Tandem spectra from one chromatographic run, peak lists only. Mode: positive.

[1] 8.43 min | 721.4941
mz,intensity
599.5068,73
595.4660,68
573.4861,54
551.5002,64
148.9966,100
120.9682,33

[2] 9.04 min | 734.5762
mz,intensity
734.5716,11
185.0743,7
184.0728,100

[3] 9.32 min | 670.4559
mz,intensity
670.4568,100
668.4009,5
667.3935,8
576.5110,6
575.5032,29
560.9062,4

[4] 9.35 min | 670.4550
mz,intensity
670.4539,100
668.4118,6
667.4036,13
577.5285,6
576.5021,8
575.5033,23
313.2721,7

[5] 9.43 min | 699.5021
mz,intensity
603.5350,24
602.5217,7
601.5198,17
600.5065,7
599.5068,19
577.5159,9
576.5062,6
575.4971,10
574.4915,42
573.4866,100
571.4691,6
337.2766,5
335.2561,6
313.2709,15
263.2332,7
261.2219,12
183.0420,13
155.0105,6
149.1351,5
147.1178,5
135.1159,10
109.1038,6
95.0853,10

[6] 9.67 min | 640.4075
mz,intensity
640.4097,100
617.9062,7
617.4015,6
87.0453,6

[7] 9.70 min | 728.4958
mz,intensity
728.4974,100
600.5054,12
599.5049,25
184.0733,9

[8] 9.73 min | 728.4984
mz,intensity
728.4987,100
600.5097,8
599.5078,20
590.5629,2
339.2847,2
261.2222,2
184.0726,5
183.0392,3
175.1406,3
163.1518,2

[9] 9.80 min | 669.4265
mz,intensity
669.4273,100
667.4034,15
646.9460,4
646.4299,5
576.5034,4
575.5049,17
547.4721,4

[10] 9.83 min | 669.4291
mz,intensity
669.4301,100
667.4056,22
647.4297,5
646.9213,8
646.4336,10
576.4913,4
575.4985,25
313.2689,4
155.0103,7
95.0881,3
87.0474,4

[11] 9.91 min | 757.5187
mz,intensity
757.5173,63
755.4599,5
575.5112,2
573.4936,2
447.2939,1
337.1363,1
185.0760,6
184.0733,100
184.0163,1
124.9995,1

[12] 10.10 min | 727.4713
mz,intensity
727.4717,100
704.4729,3
627.4500,5
600.5108,12
599.5024,41
337.2758,3
95.0864,4

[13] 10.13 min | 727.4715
mz,intensity
727.4713,100
725.4473,2
705.4776,2
704.9760,4
704.4665,5
627.4672,2
604.5536,2
601.5060,2
600.5079,6
599.5057,15
552.5132,2
339.2903,1
337.2732,2
265.2517,2
263.2401,2
184.0738,2
183.0413,3

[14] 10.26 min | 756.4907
mz,intensity
756.4918,100
734.9945,3
733.9832,4
733.4935,5
574.4932,4
573.4847,4
184.0731,87
184.0366,3

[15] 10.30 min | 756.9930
mz,intensity
756.9941,100
755.4518,11
733.9906,3
733.4933,3
573.4865,5
184.0725,67

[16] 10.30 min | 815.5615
mz,intensity
815.5615,100
812.6334,2
621.4283,2
563.3706,1
505.3338,2
447.2965,2
337.1074,1
306.2816,1
185.0754,2
184.0728,23
175.1301,1

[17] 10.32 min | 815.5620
mz,intensity
815.5583,100
813.6279,1
812.6141,2
737.4891,1
679.4468,2
563.3764,1
505.3369,3
447.2952,1
337.1042,3
186.1224,1
184.0722,16
117.0922,3

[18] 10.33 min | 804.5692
mz,intensity
802.6886,3
801.6734,3
796.5420,4
795.5408,4
737.4926,5
735.4877,3
680.4596,5
679.4622,7
661.4474,3
622.4188,4
621.4149,11
564.3815,3
563.3759,11
506.3382,4
505.3336,11
448.2972,4
447.2890,9
390.2504,3
389.2456,10
313.1981,3
233.1730,6
186.1243,5
185.0771,5
184.0729,100
175.1325,11
157.1031,4
117.0910,4
99.0814,4

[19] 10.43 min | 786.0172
mz,intensity
786.0136,47
782.5654,1
763.0085,1
762.4733,1
603.5325,1
599.5095,3
591.3655,1
185.0744,8
184.0737,100
146.9810,1
125.0003,2

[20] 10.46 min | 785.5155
mz,intensity
785.5128,100
783.5693,2
783.5281,1
782.5733,2
763.5114,3
763.0132,3
762.5134,4
659.6000,2
649.4098,1
599.5079,3
591.3677,1
533.3316,2
475.2743,2
284.8098,1
185.0751,5
184.0731,88
124.9995,2

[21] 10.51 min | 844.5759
mz,intensity
844.5808,100
679.4547,2
389.2494,1
298.2779,2
184.0725,2
157.1313,1
99.0821,1

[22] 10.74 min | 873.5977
mz,intensity
873.6005,100
795.5523,1
679.4534,2
563.3756,2
186.1235,3
175.1352,1
117.0888,1

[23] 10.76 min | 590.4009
mz,intensity
590.3985,100
588.5492,5
587.5637,7
409.2846,5
365.1028,6
310.3057,7

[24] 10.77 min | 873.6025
mz,intensity
873.6010,100
843.5549,1
680.4531,1
679.4585,2
563.3798,2
505.3326,2
447.2797,1
389.2474,2
157.1043,2
117.0891,2

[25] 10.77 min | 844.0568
mz,intensity
844.0563,100
841.5660,1
821.0389,1
820.5615,3
820.5211,1
649.4128,2
591.3685,3
475.2845,2
418.2486,1
417.2480,4
298.2719,1
157.1198,1

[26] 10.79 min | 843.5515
mz,intensity
843.5549,100
841.5786,1
841.0831,1
824.5313,1
821.0571,1
820.5607,1
765.4947,2
649.4114,2
591.3723,2
533.3239,2
475.2863,4
418.2455,1
417.2413,1
359.2016,1
258.1653,1
87.0429,1

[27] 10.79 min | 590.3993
mz,intensity
590.4003,100
587.5475,12
310.3125,11

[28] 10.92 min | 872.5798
mz,intensity
872.5735,100
849.5636,2
823.5371,1
765.4830,2
707.4437,2
591.3738,3
533.3242,2
475.2862,2
417.2479,2
157.1192,2
99.0795,2

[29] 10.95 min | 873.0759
mz,intensity
873.0776,100
871.1037,1
870.6085,1
870.0908,1
849.5585,2
765.5032,2
707.4528,2
650.4150,1
649.3890,1
591.3644,1
533.3315,3
475.2820,2
417.2399,2
359.2022,1
200.1218,1
99.0802,1
87.0448,1

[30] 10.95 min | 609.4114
mz,intensity
609.4096,100
607.5306,6
606.4152,3
280.2611,3

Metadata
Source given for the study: food metagenome
MS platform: maXis
Method: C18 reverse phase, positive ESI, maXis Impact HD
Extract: ethanol-water
Material: food
Study: GFOP - Food - Plate1-26;28
Repository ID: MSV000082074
